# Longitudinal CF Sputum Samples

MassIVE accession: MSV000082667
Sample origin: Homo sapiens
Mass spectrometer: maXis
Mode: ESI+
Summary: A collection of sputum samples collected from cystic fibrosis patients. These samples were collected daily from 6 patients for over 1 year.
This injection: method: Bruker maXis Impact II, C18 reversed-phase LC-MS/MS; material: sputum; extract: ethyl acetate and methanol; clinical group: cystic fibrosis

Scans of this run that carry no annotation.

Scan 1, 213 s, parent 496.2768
120.0826 = 100 | 130.0524 = 23 | 166.0882 = 23 | 173.0580 = 31 | 201.1228 = 43 | 217.0833 = 46 | 229.1187 = 59 | 233.1560 = 34 | 265.1527 = 25 | 279.1655 = 28

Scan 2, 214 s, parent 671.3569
199.1057 = 28 | 201.1235 = 22 | 217.1596 = 11 | 227.1033 = 100 | 228.1047 = 13 | 326.1721 = 56 | 338.1514 = 15 | 360.1320 = 16 | 443.2491 = 77 | 444.2564 = 22

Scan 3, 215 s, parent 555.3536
136.0760 = 9 | 147.1157 = 9 | 201.1253 = 7 | 218.1487 = 16 | 229.1574 = 9 | 258.1457 = 8 | 284.1256 = 8 | 328.1873 = 8 | 496.3598 = 8 | 555.3525 = 100

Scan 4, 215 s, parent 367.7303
86.0990 = 24 | 110.0725 = 22 | 120.0834 = 21 | 129.1074 = 26 | 157.1336 = 28 | 166.0640 = 20 | 207.1195 = 22 | 235.1183 = 100 | 306.1568 = 20 | 355.2795 = 28

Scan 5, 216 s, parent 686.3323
202.0817 = 38 | 285.1194 = 31 | 303.1264 = 35 | 679.8544 = 91 | 679.9928 = 83 | 680.3491 = 93 | 680.6659 = 33 | 683.3179 = 31 | 683.3668 = 30 | 686.3306 = 100

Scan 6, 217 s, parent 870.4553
398.1644 = 36 | 497.2369 = 18 | 622.2814 = 13 | 628.3272 = 100 | 629.3293 = 30 | 640.2934 = 20 | 721.3500 = 16 | 739.3605 = 24 | 740.3665 = 14 | 870.4567 = 76

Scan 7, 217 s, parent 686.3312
145.0651 = 23 | 202.0793 = 31 | 229.1538 = 24 | 303.1294 = 33 | 386.1673 = 20 | 430.1700 = 26 | 679.8552 = 57 | 679.9946 = 20 | 680.3470 = 55 | 686.3298 = 100

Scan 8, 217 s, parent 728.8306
275.1321 = 31 | 386.1605 = 45 | 492.2297 = 43 | 499.1938 = 31 | 517.2050 = 60 | 680.2648 = 43 | 698.2766 = 39 | 726.3358 = 69 | 726.8413 = 50 | 728.8250 = 100

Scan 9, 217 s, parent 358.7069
86.1002 = 17 | 120.0834 = 23 | 128.1094 = 25 | 173.1319 = 100 | 185.1060 = 35 | 212.1390 = 15 | 237.1340 = 57 | 254.1613 = 24 | 259.1553 = 36 | 263.1407 = 15

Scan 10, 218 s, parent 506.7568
120.0840 = 100 | 129.1042 = 66 | 166.0874 = 21 | 201.1254 = 22 | 202.0807 = 28 | 215.1392 = 29 | 229.1512 = 19 | 230.0763 = 96 | 279.1714 = 60 | 343.1587 = 46

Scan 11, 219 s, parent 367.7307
110.0741 = 22 | 157.1349 = 31 | 166.0625 = 22 | 181.1078 = 12 | 185.1295 = 13 | 207.1254 = 22 | 209.1051 = 16 | 235.1199 = 100 | 236.1218 = 20 | 306.1540 = 23

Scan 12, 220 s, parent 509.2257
120.0836 = 100 | 201.1250 = 40 | 203.0690 = 24 | 203.1004 = 54 | 229.1192 = 30 | 229.1575 = 28 | 231.0624 = 38 | 231.0974 = 38 | 279.1677 = 83 | 507.2543 = 25

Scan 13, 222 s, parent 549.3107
155.0832 = 62 | 187.0713 = 58 | 203.1400 = 41 | 244.1302 = 100 | 369.1789 = 44 | 414.2332 = 43 | 438.2292 = 38 | 509.3044 = 42 | 527.3210 = 52 | 528.3229 = 53

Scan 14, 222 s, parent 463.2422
84.0836 = 30 | 110.0765 = 31 | 120.0821 = 25 | 197.1281 = 22 | 201.1223 = 21 | 215.1387 = 59 | 235.1179 = 100 | 338.1413 = 20 | 398.1797 = 28 | 459.2345 = 36

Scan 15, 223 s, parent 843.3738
213.1217 = 38 | 230.1219 = 16 | 338.1487 = 26 | 606.2550 = 17 | 817.7693 = 16 | 840.8917 = 17 | 840.9455 = 24 | 841.0449 = 27 | 841.4544 = 44 | 843.3693 = 100

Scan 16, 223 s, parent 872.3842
589.8752 = 15 | 610.3062 = 11 | 613.3222 = 12 | 704.3431 = 16 | 866.8457 = 12 | 868.4785 = 13 | 869.1530 = 11 | 869.3873 = 17 | 869.4725 = 17 | 870.4449 = 100

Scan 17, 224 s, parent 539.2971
110.0743 = 100 | 120.0835 = 50 | 132.1057 = 75 | 169.1386 = 49 | 216.1015 = 49 | 245.1850 = 61 | 293.1122 = 71 | 331.1747 = 47 | 440.2969 = 44 | 493.2073 = 41

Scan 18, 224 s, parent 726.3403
129.1051 = 12 | 226.1200 = 4 | 240.1341 = 5 | 294.1812 = 4 | 373.1718 = 4 | 535.2310 = 3 | 604.3058 = 3 | 698.2799 = 8 | 724.3626 = 3 | 726.3397 = 100

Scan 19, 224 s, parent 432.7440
129.1047 = 100 | 183.1519 = 28 | 187.0875 = 40 | 201.1270 = 38 | 203.0670 = 56 | 242.1834 = 34 | 260.0874 = 38 | 274.1166 = 38 | 302.1164 = 29 | 393.2509 = 30

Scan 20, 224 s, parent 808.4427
215.1361 = 5 | 229.1275 = 7 | 338.1471 = 15 | 360.1262 = 8 | 441.3100 = 6 | 501.2845 = 6 | 751.3504 = 6 | 806.3658 = 6 | 806.8813 = 6 | 808.4401 = 100

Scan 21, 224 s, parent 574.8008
129.1068 = 17 | 166.0880 = 74 | 201.1232 = 27 | 279.1707 = 33 | 406.2342 = 24 | 478.2628 = 28 | 502.7682 = 100 | 503.2761 = 63 | 503.7745 = 23 | 574.8000 = 19

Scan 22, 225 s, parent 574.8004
166.0868 = 38 | 201.1228 = 24 | 245.1301 = 18 | 279.1700 = 35 | 406.7411 = 18 | 478.2613 = 26 | 502.7754 = 100 | 503.2741 = 54 | 503.7744 = 22 | 573.2958 = 19

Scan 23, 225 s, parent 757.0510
185.1662 = 100 | 213.1602 = 74 | 279.1370 = 21 | 300.1885 = 22 | 338.1512 = 36 | 751.3805 = 22 | 751.7059 = 21 | 755.3826 = 22 | 755.4240 = 25 | 757.0579 = 84

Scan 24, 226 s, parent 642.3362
188.0734 = 8 | 197.1295 = 7 | 201.1194 = 5 | 229.1571 = 6 | 308.1342 = 21 | 318.1824 = 8 | 325.1638 = 12 | 338.1462 = 5 | 456.2586 = 14 | 642.3328 = 100

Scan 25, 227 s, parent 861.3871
263.1401 = 4 | 338.1567 = 5 | 445.2300 = 7 | 522.2585 = 5 | 736.6881 = 5 | 749.5165 = 7 | 839.2017 = 4 | 858.4374 = 8 | 859.3807 = 10 | 861.3834 = 100

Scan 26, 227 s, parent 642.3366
120.0835 = 31 | 136.0783 = 25 | 197.1270 = 23 | 201.1300 = 26 | 213.0893 = 23 | 308.1306 = 27 | 326.1670 = 24 | 338.1508 = 29 | 527.2776 = 27 | 642.3323 = 100

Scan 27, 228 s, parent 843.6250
455.2430 = 3 | 492.2504 = 4 | 517.2844 = 4 | 749.5049 = 4 | 835.9503 = 3 | 839.3865 = 3 | 841.3514 = 5 | 841.4230 = 8 | 841.4551 = 8 | 843.6263 = 100

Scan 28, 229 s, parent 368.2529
83.0518 = 47 | 84.0553 = 16 | 120.0823 = 17 | 144.1030 = 100 | 145.1104 = 19 | 158.1216 = 61 | 173.1292 = 18 | 186.1491 = 17 | 241.1211 = 15 | 301.2169 = 16

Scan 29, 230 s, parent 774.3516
231.0603 = 20 | 273.0731 = 30 | 370.0850 = 19 | 388.0984 = 100 | 473.1883 = 42 | 501.1830 = 86 | 502.1853 = 20 | 572.2176 = 76 | 643.2574 = 18 | 771.4990 = 15

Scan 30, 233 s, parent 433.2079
120.0848 = 23 | 130.0680 = 30 | 132.0838 = 85 | 143.0480 = 100 | 158.0849 = 57 | 159.0935 = 99 | 169.0768 = 41 | 187.0876 = 39 | 239.0814 = 34 | 274.1185 = 47

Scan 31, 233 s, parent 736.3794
175.1107 = 43 | 472.2754 = 69 | 592.7872 = 48 | 619.3483 = 33 | 640.3248 = 79 | 640.8260 = 36 | 649.3408 = 48 | 698.8657 = 48 | 699.3652 = 39 | 736.3765 = 100

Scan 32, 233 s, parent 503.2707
120.0836 = 23 | 186.1249 = 26 | 197.0922 = 45 | 201.1226 = 100 | 214.1207 = 41 | 230.0809 = 31 | 245.0762 = 50 | 329.1415 = 66 | 397.2127 = 24 | 417.2386 = 23

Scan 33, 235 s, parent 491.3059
86.1038 = 54 | 102.0574 = 54 | 120.0825 = 100 | 155.0813 = 69 | 175.1099 = 72 | 201.1228 = 67 | 203.1373 = 82 | 231.0633 = 56 | 256.1288 = 57 | 284.1190 = 82

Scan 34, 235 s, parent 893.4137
244.1332 = 35 | 429.2704 = 100 | 516.3037 = 26 | 796.3399 = 25 | 797.3455 = 23 | 818.3747 = 18 | 818.8699 = 15 | 843.3943 = 14 | 888.9331 = 14 | 890.4587 = 23

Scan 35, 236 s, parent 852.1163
843.1208 = 19 | 843.3914 = 16 | 843.6323 = 34 | 843.8661 = 19 | 844.1184 = 20 | 844.6217 = 22 | 848.9776 = 17 | 849.4219 = 16 | 850.4350 = 28 | 852.1180 = 100

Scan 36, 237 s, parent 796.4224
116.0735 = 15 | 229.1543 = 51 | 263.1385 = 32 | 585.2991 = 25 | 619.2343 = 13 | 665.3749 = 15 | 788.4023 = 13 | 793.4537 = 13 | 794.3796 = 37 | 796.4252 = 100

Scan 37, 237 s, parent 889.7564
244.1278 = 100 | 245.1356 = 18 | 516.3044 = 15 | 614.2853 = 16 | 857.4095 = 33 | 885.4647 = 17 | 885.9973 = 16 | 886.4819 = 25 | 887.4069 = 24 | 887.6337 = 14

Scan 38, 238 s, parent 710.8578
415.2518 = 100 | 562.3244 = 42 | 584.7806 = 40 | 593.2887 = 41 | 622.8052 = 53 | 640.8218 = 64 | 707.8745 = 45 | 708.3674 = 53 | 708.8685 = 59 | 710.8522 = 51

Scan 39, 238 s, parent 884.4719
398.1683 = 64 | 497.2305 = 23 | 622.2808 = 26 | 626.2828 = 20 | 640.2856 = 38 | 642.3471 = 100 | 643.3490 = 49 | 739.3606 = 77 | 881.6290 = 24 | 884.4657 = 95

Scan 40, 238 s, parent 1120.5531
398.1706 = 7 | 497.2390 = 8 | 628.3320 = 32 | 629.3388 = 8 | 741.4173 = 8 | 870.4487 = 6 | 890.3809 = 10 | 989.4625 = 6 | 990.4627 = 6 | 1120.5525 = 100

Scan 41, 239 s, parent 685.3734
120.0826 = 30 | 136.0794 = 13 | 159.0921 = 28 | 199.1095 = 18 | 227.1021 = 100 | 298.1728 = 16 | 326.1666 = 68 | 457.2617 = 61 | 458.2665 = 15 | 554.2809 = 21

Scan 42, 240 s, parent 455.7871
102.0574 = 41 | 120.0845 = 35 | 132.1042 = 74 | 155.0838 = 90 | 199.1797 = 45 | 227.1754 = 65 | 243.1344 = 35 | 284.1292 = 100 | 383.2735 = 80 | 415.2111 = 46

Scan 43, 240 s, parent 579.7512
86.1012 = 11 | 120.0838 = 18 | 136.0835 = 11 | 229.1532 = 9 | 338.1544 = 9 | 464.6677 = 12 | 497.2716 = 9 | 523.2123 = 23 | 523.7216 = 10 | 579.7490 = 100

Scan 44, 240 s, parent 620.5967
116.0750 = 84 | 230.1180 = 97 | 243.1310 = 100 | 263.1385 = 72 | 362.1658 = 70 | 384.1964 = 63 | 571.3118 = 68 | 585.9775 = 63 | 614.6764 = 72 | 618.8304 = 72

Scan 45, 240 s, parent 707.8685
231.1703 = 30 | 415.2534 = 100 | 416.2561 = 26 | 562.3204 = 31 | 583.7817 = 38 | 584.2800 = 28 | 592.7869 = 22 | 640.3214 = 40 | 640.8213 = 29 | 707.8681 = 60

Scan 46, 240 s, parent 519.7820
86.1009 = 45 | 120.0838 = 45 | 132.1041 = 61 | 215.1384 = 85 | 235.1178 = 100 | 265.1171 = 24 | 279.1686 = 24 | 287.1317 = 22 | 293.1129 = 21 | 398.1715 = 45

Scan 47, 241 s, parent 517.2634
120.0826 = 42 | 132.1040 = 67 | 207.1219 = 26 | 215.1394 = 100 | 231.1668 = 28 | 235.1192 = 75 | 279.1712 = 29 | 287.1341 = 40 | 293.1115 = 28 | 398.1788 = 34

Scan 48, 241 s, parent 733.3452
129.1049 = 11 | 130.1081 = 6 | 313.1468 = 4 | 415.2547 = 9 | 562.3281 = 5 | 574.2178 = 5 | 729.8510 = 5 | 730.4319 = 5 | 730.6783 = 5 | 733.3467 = 100

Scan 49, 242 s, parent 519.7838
86.1013 = 23 | 120.0826 = 29 | 215.1379 = 100 | 235.1201 = 24 | 243.1298 = 31 | 245.1844 = 30 | 279.1694 = 38 | 398.1732 = 21 | 459.2362 = 23 | 460.2301 = 26

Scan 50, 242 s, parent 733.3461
129.1054 = 15 | 136.0791 = 10 | 226.1167 = 8 | 415.2497 = 9 | 563.3204 = 7 | 597.3300 = 7 | 599.2993 = 6 | 615.3336 = 7 | 730.3848 = 8 | 733.3440 = 100

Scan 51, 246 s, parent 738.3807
159.0975 = 18 | 165.1038 = 18 | 229.1560 = 59 | 279.1720 = 29 | 314.1525 = 14 | 332.1584 = 30 | 358.1768 = 16 | 463.2498 = 100 | 464.2565 = 23 | 491.2563 = 18

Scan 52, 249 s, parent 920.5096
325.1797 = 19 | 514.2808 = 38 | 585.3185 = 59 | 656.3907 = 19 | 657.2993 = 23 | 666.3735 = 21 | 684.3885 = 90 | 685.4054 = 27 | 832.4642 = 23 | 920.5067 = 100

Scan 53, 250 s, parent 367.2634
83.0535 = 33 | 84.0579 = 7 | 113.0646 = 9 | 116.0746 = 17 | 116.1100 = 35 | 120.0833 = 24 | 158.1190 = 100 | 158.1470 = 8 | 159.1240 = 10 | 170.1553 = 13

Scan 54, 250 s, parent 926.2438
244.1282 = 24 | 341.1844 = 40 | 438.2340 = 27 | 523.7874 = 28 | 632.3361 = 100 | 633.3483 = 30 | 779.4064 = 28 | 780.4131 = 28 | 922.0152 = 79 | 923.0072 = 41

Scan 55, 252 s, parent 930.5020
318.1432 = 23 | 341.1844 = 65 | 438.2313 = 26 | 458.2427 = 36 | 535.2852 = 26 | 632.3373 = 100 | 633.3358 = 35 | 682.3567 = 24 | 779.4018 = 41 | 780.4189 = 31

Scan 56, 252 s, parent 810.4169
132.1050 = 69 | 159.0924 = 59 | 263.1417 = 95 | 415.2527 = 100 | 563.0034 = 63 | 624.2963 = 67 | 662.2734 = 64 | 718.1760 = 78 | 779.6656 = 62 | 807.9662 = 62

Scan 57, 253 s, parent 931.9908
244.1285 = 20 | 341.1829 = 31 | 438.2310 = 20 | 458.2333 = 29 | 486.2613 = 21 | 632.3403 = 100 | 682.3548 = 23 | 732.3724 = 20 | 779.4140 = 37 | 926.4896 = 28

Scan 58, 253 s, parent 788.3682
146.1220 = 13 | 231.0636 = 22 | 273.0673 = 18 | 388.0973 = 100 | 389.1025 = 22 | 473.1842 = 33 | 501.1799 = 91 | 502.1818 = 15 | 572.2243 = 61 | 573.2151 = 17

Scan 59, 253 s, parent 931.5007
318.1472 = 21 | 341.1823 = 24 | 438.2367 = 22 | 458.2365 = 42 | 523.7847 = 21 | 627.0127 = 19 | 632.3381 = 100 | 633.3412 = 30 | 732.3760 = 23 | 779.4018 = 27

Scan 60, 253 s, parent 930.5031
318.1487 = 17 | 341.1837 = 30 | 438.2357 = 21 | 458.2367 = 14 | 524.2925 = 16 | 535.2870 = 18 | 557.3158 = 16 | 632.3423 = 100 | 633.3405 = 39 | 779.4052 = 25
